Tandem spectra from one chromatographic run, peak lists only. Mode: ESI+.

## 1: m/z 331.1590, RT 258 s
strong (>30%): 181.1030 219.0871
medium (5-30%): 80.9836 91.0074 95.0033 126.9997 133.0626 137.0231 149.0225 151.0498 152.0584 176.0428 187.0633 233.1049 258.0884 286.1223 329.1450 329.1722

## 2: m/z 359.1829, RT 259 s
strong (>30%): 138.0897 331.1866
medium (5-30%): 82.0147 121.0593 139.0941 172.0804 285.1777 332.1895
weak (<5%): 80.9830

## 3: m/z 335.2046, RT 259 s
strong (>30%): 335.2059
medium (5-30%): 80.9838 146.0591 151.0471 160.0417 176.0753 214.0602 219.0868 229.0613 266.0961 277.0935 278.0909 289.0819 292.1109 316.0790 319.0987 333.1490 333.1820

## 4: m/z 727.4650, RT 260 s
strong (>30%): 313.1592 394.2231 412.2351 483.2762
medium (5-30%): 72.0284 157.0989 185.0982 245.1626 295.1469 314.1629 384.2383 395.2260 413.2385 484.2791 596.3647
weak (<5%): 86.0473 171.0806 366.2260

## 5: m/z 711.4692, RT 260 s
strong (>30%): 311.2166 424.3080
medium (5-30%): 86.0475 173.0603 198.1199 227.1512 286.1568 297.1634 312.2187 335.2041 396.2372 425.3102 467.2804 537.3985
weak (<5%): 299.1779 368.2413 469.2932 538.4012

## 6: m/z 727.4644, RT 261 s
strong (>30%): 313.1590 394.2232 412.2349 483.2761
medium (5-30%): 72.0286 86.0476 157.0992 185.0984 245.1629 295.1475 314.1636 366.2258 384.2387 395.2267 413.2384 484.2797 596.3667
weak (<5%): 311.2164

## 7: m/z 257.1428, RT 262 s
strong (>30%): 105.0255 124.0227 153.0675 257.1440
medium (5-30%): 96.9936 103.0099 108.9951 125.0303 137.0322 138.0436 154.0713 174.0603 187.0564 199.0676 212.0779 228.1027 229.1042 255.0850

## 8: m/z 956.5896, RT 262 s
strong (>30%): 956.5906
medium (5-30%): 297.1641 320.1457 377.1698 410.2557 523.3449 636.4380 646.3777 952.5698 953.5673 954.5536
weak (<5%): 86.0482 411.2599 433.2328 465.3364 521.3173 522.3174 524.3488

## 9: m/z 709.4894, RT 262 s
strong (>30%): 86.0475 297.1614 311.2164 424.3090
medium (5-30%): 120.0387 173.0593 196.1037 198.1209 229.1315 312.2189 338.2513 368.2397 396.2370 398.2338 425.3133 467.2800 706.4287 707.3716

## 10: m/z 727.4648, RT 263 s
strong (>30%): 313.1592 394.2238 412.2358 483.2772
medium (5-30%): 72.0285 86.0481 157.0994 185.0987 245.1628 295.1473 314.1633 366.2257 384.2399 395.2267 413.2380 416.2092 484.2798 596.3671

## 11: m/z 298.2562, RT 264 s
strong (>30%): 81.0207 91.0075 95.0387 105.0262 109.0571 119.0439 123.0760 133.0637 144.0437 147.0797 187.0577 199.0651 202.0588 212.0803 230.0589 245.0699 255.1277 296.1117

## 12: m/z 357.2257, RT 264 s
strong (>30%): 86.0476 138.0896 331.1899
medium (5-30%): 95.0042 107.0038 132.0633 135.0440 145.0273 151.0427 160.0416 198.1178 203.0498 243.0867 259.1224 285.1766 298.1238 310.1308 355.1510

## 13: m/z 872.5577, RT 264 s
strong (>30%): 320.1450 327.2128 440.3048
medium (5-30%): 86.0477 155.0469 214.1165 321.1475 328.2158 433.2368 441.3082 553.3940 554.3971
weak (<5%): 227.1499 319.1620 442.3098

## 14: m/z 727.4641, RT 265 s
strong (>30%): 313.1592 394.2226 412.2350 483.2753
medium (5-30%): 72.0288 86.0477 136.0368 157.1002 185.0977 245.1634 295.1467 311.2142 384.2368 395.2267 413.2376 416.2084 484.2789 596.3687

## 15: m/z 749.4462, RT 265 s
strong (>30%): 749.4468
medium (5-30%): 636.3569 746.4575
weak (<5%): 86.0484 229.1305 235.1189 338.2519 394.2239 413.2392 485.2826 523.2698 590.3506 618.3457 637.3601 638.3634 705.4221 746.3330 747.4579

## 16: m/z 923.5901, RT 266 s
strong (>30%): 309.1641 408.2387 491.2821 509.2923 590.3535 591.3568 608.3653 679.4051
medium (5-30%): 196.0683 272.1392 281.1660 409.2435 492.2852 510.2971 609.3693 680.4092 792.4933 921.5526

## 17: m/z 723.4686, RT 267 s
strong (>30%): 86.0477 173.0602 325.1967 438.2883
medium (5-30%): 286.1567 297.1996 326.2002 412.2342 439.2917 483.2753 551.3774
weak (<5%): 174.0632 313.1596 394.2231 410.2917 552.3822

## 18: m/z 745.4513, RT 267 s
strong (>30%): 745.4517
weak (<5%): 86.0478 295.1454 313.1603 336.2393 338.2515 394.2239 412.2340 413.2359 421.2376 483.2754 484.2771 534.3241 545.3645 596.3658 636.3577 688.4254 689.4300

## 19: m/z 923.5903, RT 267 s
strong (>30%): 309.1638 408.2398 491.2816 509.2927 590.3538 591.3572 608.3651 679.4047 680.4074
medium (5-30%): 196.0681 272.1410 281.1659 310.1667 409.2429 492.2842 510.2964 609.3679 792.4922

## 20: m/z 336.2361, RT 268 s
strong (>30%): 334.2211 336.2358
medium (5-30%): 80.9837 110.0176 150.0941 152.1080 194.0850 195.0601 208.1049 226.0593 253.0838 264.0821 266.1024 292.1050 293.0852 309.1980 334.0934 334.1350

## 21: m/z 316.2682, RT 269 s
strong (>30%): 81.0197 93.0220 95.0388 97.0551 107.0419 109.0570 133.0615 147.0798
medium (5-30%): 83.0359 91.0070 119.0447 121.0591 123.0769 135.0793 137.0955 141.0896 155.1085 263.2151

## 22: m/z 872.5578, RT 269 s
strong (>30%): 320.1448 327.2126 440.3041
medium (5-30%): 86.0477 155.0461 214.1172 321.1472 328.2157 433.2368 441.3076 553.3943 554.3961
weak (<5%): 299.2144 412.3063

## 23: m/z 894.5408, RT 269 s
strong (>30%): 894.5404
medium (5-30%): 747.4662
weak (<5%): 86.0476 239.1519 320.1446 321.1490 327.2119 328.2160 352.2450 412.2361 440.3037 441.3067 465.3376 483.2729 554.3974 578.4255 748.4718 892.5256

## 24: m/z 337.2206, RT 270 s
strong (>30%): 337.2212
medium (5-30%): 150.0928 180.0697 194.0858 309.2008
weak (<5%): 80.9840 137.0216 152.1077 180.1428 201.0679 210.0632 240.0748 241.0859 254.0638 310.2007 311.2123 321.2003 335.1239

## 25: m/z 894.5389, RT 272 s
strong (>30%): 894.5408
medium (5-30%): 320.1447 352.2459 465.3373 747.4668 892.5223
weak (<5%): 86.0470 239.1535 319.1581 327.2142 328.2175 353.2510 483.2724 578.4264 583.3320 584.3351 748.4678 891.4814

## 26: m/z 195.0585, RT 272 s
strong (>30%): 138.0282 195.0588
medium (5-30%): 110.0282 123.0019 139.0311
weak (<5%): 83.0106 108.9961

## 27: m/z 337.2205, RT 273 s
strong (>30%): 337.2217
medium (5-30%): 80.9827 95.0026 150.0943 152.1068 180.0672 187.0507 194.0844 225.0764 228.1164 242.0900 269.1054 278.0986 292.0839 294.0904 309.2014 335.1304 335.2210

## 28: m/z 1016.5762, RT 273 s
strong (>30%): 1016.5763
weak (<5%): 406.2234 412.2353 413.2379 483.2764 484.2808 485.2823 491.2824 512.3024 513.3053 576.3725 590.3557 596.3624 597.3673 679.4067 945.5311 1013.6298 1014.6160

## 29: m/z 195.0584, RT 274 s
strong (>30%): 138.0282
medium (5-30%): 110.0280 123.0019 139.0310 195.0585
weak (<5%): 83.0112 108.9958

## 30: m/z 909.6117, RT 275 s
strong (>30%): 182.0867 295.1833 394.2594 477.3013 495.3123 576.3745 577.3781 594.3857 665.4257
medium (5-30%): 296.1859 311.2165 377.1716 395.2622 424.3079 478.3054 496.3157 666.4295 778.5143

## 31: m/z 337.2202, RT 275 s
strong (>30%): 80.9832 152.1081 337.2201
medium (5-30%): 105.0232 164.1082 194.0862 208.1026 210.0637 216.0750 228.0769 250.0668 253.0693 278.0887 309.2029 310.2011 311.2145 335.1277 335.2170

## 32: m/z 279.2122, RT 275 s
strong (>30%): 81.0196 95.0380 134.0580 178.1285 190.1293 218.1276 236.1411
medium (5-30%): 79.0048 80.9831 93.0212 107.0418 122.0565 137.0944 147.0755 148.0754 179.1318 191.1325 237.1395

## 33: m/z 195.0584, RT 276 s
strong (>30%): 138.0283 195.0587
medium (5-30%): 83.0107 110.0280 123.0022 139.0312
weak (<5%): 108.9962

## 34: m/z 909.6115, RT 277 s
strong (>30%): 182.0866 295.1836 394.2595 477.3012 495.3127 576.3748 577.3774 594.3854 665.4257
medium (5-30%): 296.1857 366.2638 371.2163 395.2622 478.3047 496.3168 595.3897 666.4282 778.5124

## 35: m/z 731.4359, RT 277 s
strong (>30%): 731.4358
medium (5-30%): 618.3475 619.3502
weak (<5%): 324.1743 394.2241 395.2252 396.2276 437.2655 459.2510 505.2589 506.2617 520.3060 572.3411 573.3441 600.3376 620.3530

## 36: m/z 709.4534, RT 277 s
strong (>30%): 295.1472 394.2236 465.2646
medium (5-30%): 72.0284 157.0991 183.0821 185.0985 245.1638 296.1499 366.2267 395.2271 466.2686
weak (<5%): 171.0801 184.1026 254.1283 396.2318 578.3544

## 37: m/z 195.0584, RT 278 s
strong (>30%): 138.0282 195.0585
medium (5-30%): 83.0111 110.0280 123.0016 139.0308
weak (<5%): 108.9961

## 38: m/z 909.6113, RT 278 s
strong (>30%): 182.0865 295.1840 394.2593 477.3011 495.3128 576.3742 577.3773 594.3853 665.4256 666.4293
medium (5-30%): 154.0878 296.1864 366.2627 395.2623 478.3046 496.3165 595.3889 778.5137

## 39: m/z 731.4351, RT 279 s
strong (>30%): 731.4364
medium (5-30%): 618.3474 619.3488
weak (<5%): 86.0478 235.1204 394.2259 395.2253 437.2649 459.2561 505.2589 506.2645 520.3051 572.3410 600.3451 617.3633 620.3531 728.3871 728.4580

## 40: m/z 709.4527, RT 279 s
strong (>30%): 295.1468 394.2234 465.2632
medium (5-30%): 72.0285 86.0472 157.0990 171.0818 183.0806 185.0978 245.1629 254.1274 296.1500 366.2264 395.2268 466.2679
weak (<5%): 316.2057 578.3541 707.4188

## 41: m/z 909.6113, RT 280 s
strong (>30%): 182.0866 295.1835 394.2598 477.3015 495.3126 576.3743 577.3784 594.3867 665.4258
medium (5-30%): 296.1868 366.2627 371.2162 395.2629 478.3036 496.3161 595.3907 666.4302 778.5146

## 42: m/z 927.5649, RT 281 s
strong (>30%): 267.1867 295.1838 325.1965 377.1704 394.2599 438.2886 477.3016 495.3137 576.3742 665.4260 666.4291 927.5613
medium (5-30%): 182.0864 378.1730 551.3781 577.3768 594.3847 778.5149

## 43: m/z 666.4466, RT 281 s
strong (>30%): 86.0476 325.1975 438.2891
medium (5-30%): 116.0292 195.0583 199.1516 229.1306 297.1398 297.2000 325.1367 326.2012 439.2901 551.3793 663.3414 664.3488
weak (<5%): 150.0556 326.1432 663.4617

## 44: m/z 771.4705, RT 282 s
strong (>30%): 320.1447
medium (5-30%): 70.0122 86.0479 155.0468 223.0819 321.1482 339.2137
weak (<5%): 340.2169 433.2343 452.3049

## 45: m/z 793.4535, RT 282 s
strong (>30%): 793.4542
medium (5-30%): 646.3796 647.3834
weak (<5%): 86.0482 275.1546 320.1442 321.1494 337.2579 342.1285 360.2130 378.2236 455.2170 477.3023 548.3393 568.3071 648.3878 791.4736

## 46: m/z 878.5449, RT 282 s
strong (>30%): 878.5455
medium (5-30%): 731.4743 876.5044
weak (<5%): 86.0480 229.1321 311.2164 312.2182 320.1438 321.1545 325.1963 394.2235 424.3065 425.3118 438.2916 591.3702 732.4788 875.4731 875.5386

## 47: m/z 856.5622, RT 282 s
strong (>30%): 311.2163 320.1445 424.3087
medium (5-30%): 86.0473 155.0460 198.1212 227.1509 302.1347 312.2194 321.1483 425.3115 433.2350 537.3983 538.4010 591.3735
weak (<5%): 309.2007 403.1849 426.3135

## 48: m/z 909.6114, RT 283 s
strong (>30%): 182.0866 295.1832 394.2594 477.3025 495.3125 576.3753 577.3781 591.3705 594.3864 665.4265
medium (5-30%): 296.1867 309.1658 366.2632 478.3032 491.2821 492.2854 592.3733 666.4288

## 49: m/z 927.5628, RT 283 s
strong (>30%): 927.5620
medium (5-30%): 182.0871 267.1860 295.1842 325.1965 377.1707 378.1732 394.2606 438.2889 477.3021 495.3133 551.3771 576.3752 594.3857 665.4278 666.4292 778.5129 925.5134

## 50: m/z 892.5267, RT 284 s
strong (>30%): 892.5264
medium (5-30%): 745.4518
weak (<5%): 182.0863 295.1837 320.1447 321.1479 325.1975 326.2003 438.2888 439.2921 440.2955 477.3017 576.3752 746.4552 747.4571

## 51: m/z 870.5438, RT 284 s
strong (>30%): 320.1450 325.1971 438.2888
medium (5-30%): 86.0477 155.0467 297.1998 319.1612 321.1478 326.1999 433.2368 439.2924 551.3786 552.3815
weak (<5%): 410.2924 440.2947

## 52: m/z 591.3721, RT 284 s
strong (>30%): 478.2820 591.3732
medium (5-30%): 365.1917 432.2755 479.2867
weak (<5%): 86.0479 195.0583 252.0996 267.1460 292.2064 313.2585 319.1866 346.1949 366.1967 380.2429 460.2722 480.2852 589.3520

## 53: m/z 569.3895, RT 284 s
strong (>30%): 86.0477 245.1629
medium (5-30%): 132.0620 184.1027 195.0585 297.2005 313.2587 325.1959 326.2004 438.2869
weak (<5%): 87.0520 199.1523 246.1665 270.2214 566.2292 566.2789 567.2902 567.3359

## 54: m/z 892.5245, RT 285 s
strong (>30%): 892.5248
medium (5-30%): 745.4518
weak (<5%): 320.1450 321.1476 325.1967 326.2000 438.2884 439.2916 591.3720 746.4557 747.4578

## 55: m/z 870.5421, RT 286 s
strong (>30%): 320.1447 325.1968 438.2886
medium (5-30%): 86.0478 155.0466 297.1994 321.1480 326.2003 433.2367 439.2919 551.3782 552.3812
weak (<5%): 223.0822 410.2913 440.2944

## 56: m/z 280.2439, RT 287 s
strong (>30%): 81.0197 93.0225 95.0392 105.0253 109.0577 133.0622
medium (5-30%): 69.0169 79.0039 83.0365 91.0071 97.0554 100.0311 107.0418 119.0440 121.0601 135.0784 147.0803 161.0995

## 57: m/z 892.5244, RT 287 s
strong (>30%): 892.5243
medium (5-30%): 320.1449 745.4518
weak (<5%): 86.0479 155.0461 235.1208 295.1838 321.1482 325.1960 348.2145 438.2884 439.2913 461.3064 462.3103 465.3347 574.3958 746.4542 747.4606

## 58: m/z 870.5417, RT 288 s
strong (>30%): 320.1446 325.1969 438.2885
medium (5-30%): 86.0477 155.0465 297.1996 321.1474 326.2001 410.2911 433.2379 439.2927 551.3779 552.3825
weak (<5%): 319.1600 440.2964

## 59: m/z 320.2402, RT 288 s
strong (>30%): 320.2402
medium (5-30%): 166.0897 208.1408 209.1418 248.0908 303.2239 318.2225
weak (<5%): 95.0396 124.0679 133.0482 149.0937 152.0734 238.0598 279.0969 304.1019 318.1133 318.1423 318.1943

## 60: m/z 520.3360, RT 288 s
strong (>30%): 184.0428
medium (5-30%): 104.0624 124.9596 185.0461 520.3360
weak (<5%): 86.0478

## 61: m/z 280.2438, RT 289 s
strong (>30%): 81.0202 83.0364 95.0386 105.0263 109.0576 119.0442 133.0618 147.0804
medium (5-30%): 69.0164 79.0039 91.0066 93.0229 107.0415 121.0594 123.0771 135.0777 161.0995 184.0430

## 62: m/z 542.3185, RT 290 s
strong (>30%): 483.2425
medium (5-30%): 104.0624 146.9452 337.2590 484.2468 542.3194
weak (<5%): 86.0476 485.2494

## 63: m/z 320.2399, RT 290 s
strong (>30%): 320.2404
medium (5-30%): 209.1380 248.0885
weak (<5%): 119.0433 131.0449 202.0995 205.0226 208.1401 216.0774 219.0875 249.0920 272.1904 279.0755 305.2001 318.1298 318.1582 318.1924 318.2205

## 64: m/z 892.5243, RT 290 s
strong (>30%): 892.5250
medium (5-30%): 235.1204 320.1445 745.4515
weak (<5%): 155.0470 321.1465 348.2140 349.2064 351.2141 433.2377 461.3053 462.3008 464.3050 520.3362 574.3945 591.3722 592.3755 746.4582

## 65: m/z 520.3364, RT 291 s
strong (>30%): 184.0429
medium (5-30%): 86.0476 104.0623 124.9595 185.0463 520.3363
weak (<5%): 502.3252

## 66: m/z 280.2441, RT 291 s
strong (>30%): 81.0202 93.0231 95.0391 109.0577
medium (5-30%): 67.0009 69.0164 79.0032 83.0365 91.0068 97.0545 100.0303 105.0257 107.0417 119.0441 123.0759 133.0625 147.0806 161.0984

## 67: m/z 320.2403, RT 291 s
strong (>30%): 209.1376 320.2401
medium (5-30%): 210.1388
weak (<5%): 194.1145 196.0552 277.2082 318.2239

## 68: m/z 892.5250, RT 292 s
strong (>30%): 892.5251
medium (5-30%): 320.1438 745.4520
weak (<5%): 182.0864 235.1201 295.1842 321.1491 348.2140 351.2142 433.2383 461.3062 462.3023 464.3049 477.3015 478.3047 576.3762 647.4152 746.4572

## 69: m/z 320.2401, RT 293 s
strong (>30%): 209.1378 320.2410
medium (5-30%): 194.1116 210.1418 277.2077 318.2253

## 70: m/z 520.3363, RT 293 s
strong (>30%): 184.0428
medium (5-30%): 104.0624 185.0464 520.3362
weak (<5%): 86.0475 124.9592 146.9457 313.2578 459.2417

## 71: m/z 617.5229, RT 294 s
strong (>30%): 318.2242 320.2402
medium (5-30%): 319.2279 321.2433

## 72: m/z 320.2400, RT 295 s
strong (>30%): 209.1378 318.2241 320.2403
weak (<5%): 137.0312 194.1128 277.2042 294.0900 318.1367

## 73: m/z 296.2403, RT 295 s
strong (>30%): 81.0203 93.0220 95.0388 107.0412 109.0572 121.0597 125.0556 133.0625 135.0791 141.0907 149.0974 169.0894 279.2135
medium (5-30%): 67.0004 91.0066 123.0760 153.0931 159.0835

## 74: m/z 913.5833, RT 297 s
strong (>30%): 913.5836
medium (5-30%): 253.1694 320.1446 366.2631 479.3533
weak (<5%): 182.0871 295.1841 321.1477 367.2656 433.2348 477.3008 478.3074 480.3583 577.3780 592.4434 593.4460 800.4957 801.4983

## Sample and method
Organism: Paenibacillus peoriae
Instrument: impact HD
Study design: Bacterial strains (Paenibacillus peoriae, Pseudomonas fluorescens and an unknown Paenibacillus) were grown on ground coffee and sampled over a time course of 0 to 7 days. Coffee without inoculum serves as a matrix control.
Time: day 0
Extract: 50% methanol in water
Material: ground coffee culture extract
Dataset: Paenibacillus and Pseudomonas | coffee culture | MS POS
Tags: Coffee, Microbial culture
